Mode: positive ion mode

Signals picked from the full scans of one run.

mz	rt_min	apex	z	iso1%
159.969	1.71	9.0e3	-	-
126.991	1.71	4.3e3	-	-
203.033	1.71	9.4e3	-	-
195.963	1.71	6.1e3	-	-
236.999	1.71	4.2e3	-	-
185.560	1.71	3.4e3	-	-
151.034	1.72	4.7e3	-	-
307.905	1.72	3.5e3	-	-
118.122	1.72	9.2e3	1	8
241.979	1.72	3.1e3	-	-
128.019	1.73	2.3e4	-	-
145.005	1.73	4.2e3	-	-
130.016	1.73	4.0e3	-	-
257.975	1.74	7.0e3	-	-
88.024	1.74	3.2e3	-	-
273.954	1.74	1.3e4	-	-
220.023	1.74	7.7e3	-	-
187.056	1.74	6.4e3	-	-
232.927	1.74	5.5e3	-	-
274.965	1.74	3.4e3	-	-
162.007	1.75	4.5e3	-	-
257.979	1.76	6.3e3	-	-
236.999	1.76	3.9e3	-	-
262.166	1.76	3.7e3	-	-
262.163	1.77	4.1e3	-	-
291.049	1.77	2.3e4	1	10
160.987	1.77	1.4e4	-	-
159.027	1.77	1.4e4	-	-
134.117	1.77	1.3e4	1	8
293.073	1.77	7.1e3	-	-
527.164	1.77	4.0e3	-	-
272.936	1.78	4.5e3	-	-
281.075	1.78	5.2e3	-	-
343.044	1.78	5.2e3	1	24
527.159	1.78	3.6e3	-	-
171.022	1.79	1.9e4	-	-
145.000	1.80	3.6e3	-	-
126.990	1.80	4.7e3	-	-
432.146	1.81	7.5e3	1	21
163.061	1.81	6.2e3	-	-
229.155	1.81	4.6e3	-	-
225.124	1.81	3.7e3	-	-
255.945	1.81	8.0e3	-	-
129.979	1.81	4.1e3	-	-
279.092	1.82	6.7e3	-	-
158.961	1.82	6.2e3	-	-
164.092	1.82	2.3e4	-	-
82.014	1.82	3.7e3	-	-
146.060	1.83	1.4e4	-	-
139.017	1.83	7.3e3	-	-
216.086	1.83	6.8e3	-	-
290.945	1.83	6.8e3	-	-
156.040	1.83	6.7e3	-	-
246.206	1.83	4.1e3	-	-
169.046	1.83	3.7e3	-	-
209.091	1.83	1.2e4	-	-
136.073	1.83	8.1e3	-	-
174.053	1.83	6.5e3	-	-
185.023	1.84	7.0e3	-	-
321.110	1.84	4.5e3	2	33
307.122	1.84	3.6e3	1	33
206.116	1.84	3.2e3	-	-
434.187	1.85	9.8e3	1	21
218.974	1.85	4.3e3	-	-
603.258	1.85	4.1e3	-	-
241.979	1.85	3.3e3	-	-
456.165	1.85	3.3e3	-	-
195.112	1.85	1.1e4	-	-
255.134	1.85	1.1e4	-	-
167.013	1.85	1.0e4	-	-
123.040	1.85	8.4e3	-	-
184.002	1.85	6.4e3	-	-
154.990	1.85	5.5e3	-	-
70.013	1.85	5.2e3	-	-
351.165	1.85	3.8e3	2	41
142.976	1.86	1.9e4	-	-
255.945	1.86	8.1e3	-	-
112.978	1.86	6.5e3	-	-
373.208	1.86	6.1e3	-	-
257.975	1.86	6.0e3	-	-
229.152	1.86	4.1e3	-	-
202.013	1.86	4.1e3	-	-
167.549	1.86	3.3e3	-	-
357.214	1.86	1.0e4	1	33
218.148	1.86	6.7e3	-	-
100.075	1.86	4.3e3	-	-
213.106	1.87	4.6e3	-	-
291.069	1.87	7.8e3	-	-
279.089	1.87	7.0e3	-	-
236.995	1.87	4.6e3	-	-
256.096	1.88	8.2e3	-	-
263.071	1.88	7.5e3	-	-
131.049	1.88	2.4e4	-	-
333.990	1.88	1.2e4	1	12
107.048	1.88	4.6e3	-	-
329.048	1.88	3.6e3	-	-
314.100	1.89	3.7e3	-	-
302.002	1.89	2.0e4	1	14
572.639	1.89	1.7e4	1	16
286.574	1.89	1.5e4	2	31
245.061	1.89	1.1e4	-	-
399.138	1.89	8.7e3	1	33
210.050	1.89	8.7e3	-	-
463.642	1.89	7.7e3	-	-
373.105	1.89	6.7e3	1	20
692.082	1.89	6.2e3	1	37
657.677	1.89	5.9e3	2	89
748.190	1.89	3.5e3	2	124
775.162	1.89	3.4e3	-	-
470.626	1.90	2.4e4	2	55
467.079	1.90	2.1e4	1	19
759.196	1.90	1.9e4	1	33
462.636	1.90	1.7e4	2	64
353.134	1.90	1.6e4	1	29
385.083	1.90	1.6e4	1	17
188.068	1.90	1.6e4	1	11
380.096	1.90	1.4e4	2	51
721.235	1.90	1.3e4	1	44
453.065	1.90	1.2e4	1	22
743.220	1.90	1.1e4	1	46
575.146	1.90	1.0e4	2	57
665.665	1.90	7.9e3	2	77
505.027	1.90	7.5e3	1	20
602.164	1.90	7.1e3	1	46
670.104	1.90	7.0e3	1	23
553.162	1.90	6.6e3	-	-
578.153	1.90	6.5e3	1	25
396.071	1.90	6.3e3	2	42
580.123	1.90	6.1e3	2	64
478.610	1.90	6.1e3	2	48
567.157	1.90	5.8e3	2	88
576.132	1.90	5.6e3	1	36
266.010	1.90	5.6e3	-	-
708.052	1.90	5.3e3	1	41
473.630	1.90	5.3e3	2	60
407.066	1.90	5.2e3	1	21
387.125	1.90	5.2e3	-	-
737.214	1.90	5.1e3	-	-
753.186	1.90	5.0e3	1	37
756.192	1.90	4.9e3	1	44
940.244	1.90	4.9e3	-	-
375.117	1.90	4.8e3	1	33
540.194	1.90	4.8e3	-	-
451.101	1.90	4.2e3	-	-
545.177	1.90	4.1e3	2	95
328.550	1.90	4.0e3	-	-
571.130	1.90	3.7e3	2	63
254.161	1.90	3.5e3	-	-
572.382	1.90	3.5e3	-	-
415.116	1.90	3.5e3	-	-
489.064	1.90	3.4e3	-	-
634.114	1.90	3.3e3	-	-
635.112	1.90	3.3e3	-	-
556.660	1.90	9.6e3	2	91
222.043	1.90	6.9e3	-	-
481.614	1.90	5.0e3	2	56
122.928	1.90	3.7e3	-	-
267.029	1.91	1.8e4	-	-
221.126	1.91	1.6e4	-	-
247.128	1.91	9.3e3	-	-
298.089	1.91	4.9e3	-	-
462.119	1.91	1.6e4	-	-
665.143	1.91	9.9e3	-	-
434.588	1.91	4.9e3	2	47
343.044	1.92	1.4e4	-	-
488.108	1.92	1.2e4	-	-
175.021	1.92	5.5e3	-	-
150.061	1.92	5.0e3	-	-
691.131	1.92	4.1e3	-	-
447.581	1.92	4.0e3	-	-
323.038	1.92	1.1e4	-	-
136.014	1.92	6.8e3	-	-
263.068	1.92	6.0e3	-	-
178.541	1.92	4.3e3	-	-
272.017	1.92	3.7e3	-	-
386.022	1.92	3.2e3	-	-
191.537	1.93	6.1e3	-	-
182.532	1.93	4.5e3	-	-
169.538	1.93	4.0e3	-	-
351.999	1.93	3.6e3	-	-
357.247	1.93	3.2e3	-	-
267.133	1.94	6.8e3	-	-
394.627	1.94	3.6e3	-	-
225.069	1.94	1.1e4	-	-
472.279	1.94	9.4e3	-	-
236.070	1.95	7.1e3	-	-
483.274	1.95	4.9e3	-	-
472.788	1.95	4.0e3	-	-
269.150	1.95	3.4e3	-	-
273.951	1.96	6.0e3	-	-
209.128	1.96	3.5e3	-	-
240.102	1.96	1.5e4	1	17
195.113	1.96	1.3e4	-	-
158.961	1.96	4.8e3	-	-
262.083	1.96	4.0e3	-	-
276.143	1.96	3.9e3	-	-
129.978	1.96	3.3e3	-	-
135.030	1.97	2.0e4	-	-
382.063	1.97	8.8e3	-	-
285.183	1.97	4.0e3	-	-
